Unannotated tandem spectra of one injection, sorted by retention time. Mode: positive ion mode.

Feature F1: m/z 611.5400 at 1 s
431.356|43
449.370|73
494.954|6
553.356|3
562.415|49
575.042|4
580.442|100
593.481|9

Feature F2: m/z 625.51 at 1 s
431.444|23
449.363|81
478.400|3
493.419|21
498.402|4
507.019|6
508.905|7
545.476|5
566.687|5
567.361|5
576.471|76
588.714|5
594.488|100
606.612|5
607.448|8

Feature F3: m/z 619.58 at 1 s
414.398|3
499.526|100
500.585|13
502.717|3
539.415|14
559.628|3
560.386|23
561.347|20
600.444|3
601.397|4

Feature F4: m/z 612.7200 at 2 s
431.370|40
432.359|3
449.354|73
450.391|4
554.257|3
562.401|59
563.481|4
576.315|7
580.399|100
581.427|9

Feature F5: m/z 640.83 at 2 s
199.175|11
215.171|6
243.184|8
271.254|19
287.274|29
303.273|9
315.292|11
331.214|11
347.330|7
375.309|33
376.422|8
391.250|11
419.270|17
512.272|10
513.355|66
514.379|11
524.126|11
553.452|100
554.414|32
567.459|7
581.650|9
582.356|19
583.286|10
596.467|7
604.309|20
621.705|8
622.469|26
623.496|6

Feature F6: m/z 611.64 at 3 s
431.344|45
449.358|71
495.090|5
553.342|3
562.412|51
575.149|4
580.441|100
593.466|9

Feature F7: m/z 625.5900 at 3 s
431.325|22
449.313|87
454.272|4
478.445|4
493.252|13
498.427|4
507.056|5
508.710|6
545.671|5
567.150|6
576.431|79
589.308|6
594.463|100
606.348|4
607.441|10

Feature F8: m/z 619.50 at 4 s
414.289|4
499.469|100
500.730|6
515.418|3
539.430|13
560.364|57
561.339|18
600.378|5
601.344|3

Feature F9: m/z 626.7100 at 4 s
431.315|19
432.303|4
449.306|85
450.381|13
478.345|4
510.392|37
545.467|5
568.391|3
576.465|78
577.430|14
594.460|100
595.451|20
607.527|8
608.394|4

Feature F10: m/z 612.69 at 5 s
431.356|43
432.354|12
449.357|80
450.405|21
494.422|4
496.022|3
554.443|3
562.470|59
563.479|18
576.225|6
580.483|100
581.438|33
593.505|6
594.349|4

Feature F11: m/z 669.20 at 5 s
521.275|12
537.298|21
548.516|30
550.107|48
550.930|54
552.187|62
552.987|82
576.091|13
580.225|12
589.615|11
608.320|60
609.530|20
610.440|88
611.423|20
622.233|22
624.418|15
625.386|20
626.441|15
630.155|15
631.177|16
632.337|66
633.226|39
638.176|14
649.737|17
650.556|100
651.574|39
659.041|20
660.775|16

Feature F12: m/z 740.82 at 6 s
494.482|41
511.479|30
595.520|37
603.540|27
619.550|20
621.942|59
623.163|24
623.963|46
624.745|39
640.123|23
659.499|21
679.682|34
680.423|36
681.468|72
682.265|28
693.640|21
694.767|25
695.499|44
696.422|33
701.516|23
703.535|65
704.448|51
710.468|19
711.265|20
721.451|100
722.450|81
723.427|21
731.168|22

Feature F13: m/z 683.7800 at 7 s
243.028|9
271.292|9
287.193|11
315.210|6
331.329|15
375.305|9
391.399|6
419.425|33
435.517|9
463.351|15
544.573|9
551.363|7
557.469|48
564.874|15
566.314|7
567.169|15
569.164|8
597.434|100
611.507|10
625.319|21
626.301|7
639.639|9
646.568|8
647.322|15
664.475|33
665.431|30
666.441|7
673.687|15

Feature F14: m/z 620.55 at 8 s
283.146|3
499.538|100
500.498|27
503.937|3
539.505|14
540.480|4
560.356|10
561.444|8
562.352|6
601.532|3

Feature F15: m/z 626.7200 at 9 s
431.335|20
432.393|6
449.357|85
450.358|26
508.223|4
510.336|56
545.504|4
568.347|5
576.446|84
577.568|27
590.203|5
594.474|100
595.493|37
607.438|7
608.456|6

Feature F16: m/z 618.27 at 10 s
327.321|5
391.334|6
437.344|10
497.660|15
500.047|12
500.933|7
501.807|35
502.576|7
503.459|5
515.438|6
537.564|9
557.275|8
558.291|8
559.325|23
560.343|100
571.766|15
573.292|20
574.135|7
574.812|5
579.359|8
580.237|7
581.245|15
582.278|29
587.388|5
597.651|5
599.516|32
600.365|36
608.470|10

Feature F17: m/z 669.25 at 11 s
331.326|4
402.261|5
481.485|6
494.462|6
521.444|7
550.361|20
551.200|5
552.376|23
553.312|8
563.253|5
588.240|5
606.456|4
608.374|8
610.333|20
611.179|17
612.574|4
622.583|4
624.477|10
625.252|5
626.248|4
631.134|5
632.523|27
633.340|6
640.407|5
646.097|8
650.545|100
651.430|17
659.238|8

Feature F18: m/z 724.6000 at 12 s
489.962|4
510.398|12
511.502|6
551.517|9
587.527|100
588.539|28
589.537|5
603.507|20
604.543|6
605.300|9
606.231|17
607.188|12
608.189|25
624.658|9
663.528|13
664.568|11
665.538|16
666.370|7
677.504|5
678.383|5
679.398|9
680.427|7
686.430|7
687.339|15
688.180|12
694.585|5
705.469|19
706.464|17

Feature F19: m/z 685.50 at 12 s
419.400|11
420.328|13
436.309|6
531.311|10
538.387|7
558.415|12
566.745|23
568.358|20
569.126|16
597.428|15
598.483|27
599.480|11
604.607|7
605.541|33
622.709|6
624.209|15
626.246|100
627.312|18
628.632|7
640.480|13
648.453|24
649.336|12
652.888|6
655.525|7
663.011|6
666.486|51
667.400|26
675.740|6

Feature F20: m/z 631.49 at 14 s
290.123|26
402.394|21
443.097|26
460.298|22
501.296|18
505.366|48
510.414|79
511.486|100
512.442|25
513.231|51
514.366|16
515.100|58
533.352|22
551.398|47
568.763|17
570.596|25
571.399|24
573.172|96
585.394|18
586.386|46
587.541|38
588.928|17
593.174|17
594.484|25
595.227|53
612.370|86
613.454|47
614.359|35

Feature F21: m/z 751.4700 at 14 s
551.492|13
615.708|6
631.585|100
632.640|23
634.152|6
635.035|6
691.603|5
692.370|8
713.406|4
714.331|10
715.286|5
732.438|6
733.473|6

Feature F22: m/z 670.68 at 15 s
419.391|16
511.499|17
525.480|18
541.380|11
552.445|34
553.446|11
554.274|43
555.187|12
557.300|12
569.362|14
589.555|55
609.752|15
610.495|14
611.538|23
612.306|35
613.275|16
623.603|15
625.378|32
626.449|22
632.344|17
633.748|32
634.353|45
642.241|11
647.639|11
650.980|15
651.585|100
652.410|52
653.407|19

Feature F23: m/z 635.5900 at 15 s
430.234|10
446.332|18
463.327|10
464.321|13
499.476|100
506.443|12
515.456|27
516.882|19
518.987|39
520.074|10
521.317|21
522.407|10
531.430|51
532.581|13
537.403|10
555.539|10
559.266|19
575.094|14
576.473|39
577.364|49
578.499|10
590.512|34
591.472|17
599.124|18
603.573|9
616.438|48
617.448|38
625.502|11

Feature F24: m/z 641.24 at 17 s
271.221|11
375.329|21
391.384|12
493.454|13
510.544|27
512.330|54
513.309|11
514.412|35
522.429|25
524.399|42
525.282|13
553.625|20
554.507|48
555.480|19
560.274|20
581.342|18
582.443|66
583.622|17
595.503|11
596.433|20
597.406|13
602.190|21
604.292|49
605.267|22
619.266|11
622.424|100
623.435|54
631.828|12

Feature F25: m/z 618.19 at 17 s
437.488|10
472.293|6
481.236|7
486.289|8
488.312|6
497.493|13
499.360|9
500.034|15
501.136|19
502.174|28
504.474|9
512.491|6
515.516|11
544.271|7
557.527|16
558.406|8
559.321|36
560.327|100
571.696|6
573.427|26
579.402|11
581.263|25
582.374|30
585.958|7
587.312|10
599.348|49
600.312|55
608.604|10

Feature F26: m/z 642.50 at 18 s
287.185|39
375.321|15
461.371|14
478.486|13
510.366|58
511.355|17
513.354|13
514.444|37
523.878|9
526.198|42
528.488|10
554.426|10
555.481|17
556.400|9
561.506|100
581.631|8
583.520|41
584.391|26
595.591|8
597.491|19
605.582|22
606.390|21
611.353|11
612.162|7
613.345|13
623.032|15
623.707|53
624.550|15

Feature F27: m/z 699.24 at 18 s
494.348|18
510.376|24
511.403|44
512.511|15
533.410|20
537.437|40
545.335|34
551.453|18
566.485|16
580.529|42
581.559|21
582.671|100
585.450|18
599.676|16
618.417|25
638.405|36
640.406|81
641.480|41
654.500|35
660.264|15
662.283|96
663.430|39
670.341|22
676.210|21
680.329|96
681.406|64
683.353|17
689.110|21

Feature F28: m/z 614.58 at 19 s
410.365|12
432.412|15
433.347|25
440.390|5
449.239|11
450.327|26
451.429|46
495.995|11
497.902|17
511.416|45
533.426|14
539.270|14
553.504|5
554.345|5
555.442|7
556.294|15
557.465|33
563.780|10
564.436|52
569.399|5
570.490|5
576.278|10
577.655|7
578.469|12
582.387|100
583.483|5
595.505|18
596.400|34

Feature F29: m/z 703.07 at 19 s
503.379|100
534.530|6
539.303|14
540.445|7
560.499|9
583.725|17
584.584|21
586.003|33
586.842|12
589.455|8
602.733|10
615.612|9
622.415|15
628.368|9
642.340|18
643.666|9
644.421|32
657.498|9
658.579|15
659.552|9
664.334|15
665.508|7
666.211|30
672.542|8
683.734|17
684.540|33
685.469|14
692.780|7

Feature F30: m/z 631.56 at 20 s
384.221|4
434.149|3
443.321|9
444.197|3
460.357|3
505.334|4
510.399|8
511.502|100
512.751|9
514.291|5
515.005|10
516.124|6
533.290|4
551.478|25
569.559|5
570.762|4
571.657|5
572.817|12
573.544|5
584.756|3
586.308|12
587.389|8
592.598|5
594.905|15
612.362|22
613.424|16
615.782|4
621.765|6

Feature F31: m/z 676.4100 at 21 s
503.504|3
510.284|4
544.313|5
555.556|30
556.560|11
557.505|4
558.504|3
560.272|100
595.628|6
617.300|8
618.258|6
631.426|4
639.293|7
640.368|4
657.391|11
658.339|6
666.606|4

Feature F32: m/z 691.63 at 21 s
463.315|4
510.265|3
547.405|5
560.238|13
571.540|100
572.583|20
574.783|11
575.569|3
578.210|5
611.515|6
630.381|5
632.267|4
633.255|7
654.367|6
655.302|3
672.403|8
673.416|8

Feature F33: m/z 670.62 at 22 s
538.347|29
541.293|12
551.776|15
552.394|25
553.467|27
554.213|69
569.673|33
589.543|100
590.669|40
594.536|19
599.348|30
609.407|13
610.105|25
610.927|13
611.563|35
612.304|68
625.497|31
626.482|28
633.554|44
634.341|62
639.424|14
640.402|22
650.940|17
651.594|100
652.481|97
653.498|17
660.537|16
661.581|14

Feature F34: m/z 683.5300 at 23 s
419.400|34
435.332|20
463.486|16
544.272|19
557.454|37
562.379|24
563.322|16
564.449|28
565.118|24
566.407|42
567.106|72
597.428|100
611.412|21
622.338|29
624.219|36
624.840|24
625.503|32
637.362|17
638.400|28
639.512|16
644.536|16
646.422|85
647.439|38
651.439|15
664.414|89
665.457|67
673.534|24
674.485|16

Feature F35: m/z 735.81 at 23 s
507.438|8
531.416|3
560.406|4
591.402|7
615.600|100
616.715|47
618.278|8
619.091|13
659.350|3
660.488|4
674.387|4
675.698|9
676.435|41
677.305|28
678.094|5
688.618|3
690.477|6
691.458|3
696.636|4
698.613|15
699.490|6
705.868|6
706.479|9
707.429|4
713.712|5
716.507|12
717.472|14
718.512|5

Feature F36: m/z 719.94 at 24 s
463.360|11
485.128|8
510.506|11
538.451|8
545.492|11
547.278|28
598.891|18
599.585|100
600.749|79
602.932|65
639.590|10
648.366|8
650.787|12
659.350|24
660.696|32
661.337|30
662.238|10
674.612|9
675.506|14
681.310|12
682.688|29
683.482|29
689.427|16
691.653|8
700.754|33
701.540|43
702.458|24
709.644|11

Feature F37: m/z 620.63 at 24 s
499.478|100
500.472|30
539.430|12
540.469|4

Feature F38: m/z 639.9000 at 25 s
243.262|10
271.065|16
287.268|25
301.297|7
375.335|36
391.378|20
419.353|14
492.727|7
512.654|8
513.379|57
520.987|23
523.006|22
524.094|20
553.426|100
554.190|8
565.302|8
567.346|8
568.355|7
579.620|9
581.312|34
582.369|18
595.542|12
601.392|10
603.103|25
609.567|7
621.360|59
622.491|23
630.248|9

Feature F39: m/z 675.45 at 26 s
419.428|6
503.369|15
510.353|9
554.781|6
555.555|100
556.638|12
557.752|7
558.407|16
559.359|21
561.356|6
577.511|5
594.439|6
595.635|14
614.493|8
616.461|17
617.524|6
630.402|17
631.520|6
636.385|5
637.250|6
638.393|21
639.237|9
642.584|6
644.478|5
652.428|7
656.349|33
657.490|21
665.217|5

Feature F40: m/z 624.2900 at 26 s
435.246|13
477.406|12
501.473|23
503.396|12
505.586|18
506.354|19
507.736|38
508.464|24
537.411|12
541.523|13
543.393|12
549.613|18
552.574|16
563.345|11
564.272|29
565.360|51
566.280|55
577.481|25
578.751|15
579.501|27
580.383|15
585.559|21
586.584|14
587.402|38
588.318|34
592.913|12
605.381|100
606.374|50

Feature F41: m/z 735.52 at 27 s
507.435|10
531.323|3
560.320|8
591.472|9
593.156|5
615.573|100
616.685|29
618.306|19
619.166|12
654.490|4
655.554|3
659.373|3
673.629|3
674.605|4
675.596|9
676.241|82
677.232|25
691.410|5
696.329|5
697.748|4
698.440|11
699.468|9
705.646|4
706.345|10
707.403|4
716.415|11
717.429|12
718.492|3

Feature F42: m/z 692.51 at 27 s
463.398|4
547.479|5
560.309|15
561.441|4
571.530|100
572.577|37
573.678|10
574.600|4
575.663|10
576.417|19
577.550|3
578.315|4
611.535|7
612.427|3
633.421|8
634.359|4
655.402|6
656.165|7
673.429|9
674.449|7

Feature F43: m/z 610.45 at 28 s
316.186|15
462.348|35
469.667|10
492.072|27
493.223|11
494.248|100
496.010|11
509.661|17
512.345|15
523.276|11
529.220|22
534.308|12
547.441|11
549.743|19
550.570|22
551.657|25
552.349|42
563.485|10
565.440|31
566.282|11
572.384|18
573.261|10
574.212|56
579.633|10
581.408|11
583.907|10
591.342|60
592.342|69

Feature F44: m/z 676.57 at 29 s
419.244|6
503.401|10
510.421|7
511.341|3
544.460|7
555.558|60
556.553|17
557.693|4
559.737|14
560.378|100
562.334|7
595.599|10
617.360|6
618.266|9
631.412|5
639.417|6
640.287|6
657.401|14
658.395|7
659.443|4

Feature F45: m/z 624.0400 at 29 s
492.371|15
494.337|19
503.537|24
505.215|27
505.966|17
507.117|73
508.097|63
537.495|19
543.312|22
560.300|20
562.339|17
563.303|46
564.348|35
565.219|70
566.350|52
579.316|31
580.442|23
582.117|23
583.081|26
584.604|27
585.407|22
586.970|100
587.749|40
601.428|15
602.754|16
603.962|19
605.310|70
606.255|60

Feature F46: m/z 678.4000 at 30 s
543.490|4
557.612|7
558.802|5
560.294|100
561.382|59
562.348|20
606.425|8
619.429|21
620.304|9
633.477|4
640.408|3
641.429|13
642.290|8
659.327|8
660.411|10

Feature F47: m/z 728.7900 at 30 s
375.366|13
440.307|13
463.413|29
479.336|15
599.224|28
601.412|20
610.226|60
611.750|34
612.414|66
639.539|12
641.486|49
642.494|20
648.442|13
655.683|20
656.407|100
657.411|44
660.295|24
669.614|33
670.398|40
683.473|19
689.723|18
691.436|19
692.282|71
697.411|14
698.599|13
709.389|66
710.399|58
711.457|18

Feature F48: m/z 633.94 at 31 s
385.377|11
464.383|15
480.245|19
502.349|26
511.568|18
513.388|59
514.430|18
515.127|34
516.230|11
517.110|82
517.970|13
521.347|12
531.419|52
553.606|23
559.391|18
573.110|22
575.307|100
576.328|19
577.285|19
589.405|23
590.367|21
592.746|12
595.401|11
597.141|41
602.478|12
615.278|54
616.427|39
624.110|14

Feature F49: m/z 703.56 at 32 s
419.462|12
503.386|100
504.348|25
538.460|19
571.460|12
584.567|46
585.273|19
586.704|84
589.203|20
602.467|16
622.413|15
628.235|14
642.355|23
643.534|17
644.476|82
645.521|32
656.470|18
658.453|31
659.506|17
664.395|26
665.574|22
666.456|46
667.323|34
673.461|13
674.493|12
684.468|81
685.452|51
686.559|12

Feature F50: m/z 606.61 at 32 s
363.364|6
436.456|11
453.387|18
483.506|100
485.529|98
486.413|12
488.126|17
488.924|6
490.081|18
490.713|7
492.470|10
503.459|10
523.468|19
524.309|6
525.556|34
531.532|8
546.240|8
547.608|14
548.390|36
549.440|16
561.392|13
562.321|13
568.472|16
570.305|35
584.182|7
586.173|12
587.550|43
588.411|39

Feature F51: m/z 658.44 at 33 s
346.176|16
470.335|14
471.544|16
510.250|13
526.449|21
529.380|30
539.798|17
541.483|22
542.192|34
544.249|19
558.721|14
559.531|21
576.867|14
577.588|77
582.453|13
597.524|42
598.748|14
599.573|43
600.349|44
601.344|13
613.198|50
614.435|41
619.349|44
621.501|94
625.351|20
639.313|100
640.339|66
648.594|13

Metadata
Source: Penicillium citrinum
Instrument: LTQ FT
Sample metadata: treatment: monoculture
Project: Interaction between Pseudoalteromonas sp OT59 and Penicillium citrinum
Repository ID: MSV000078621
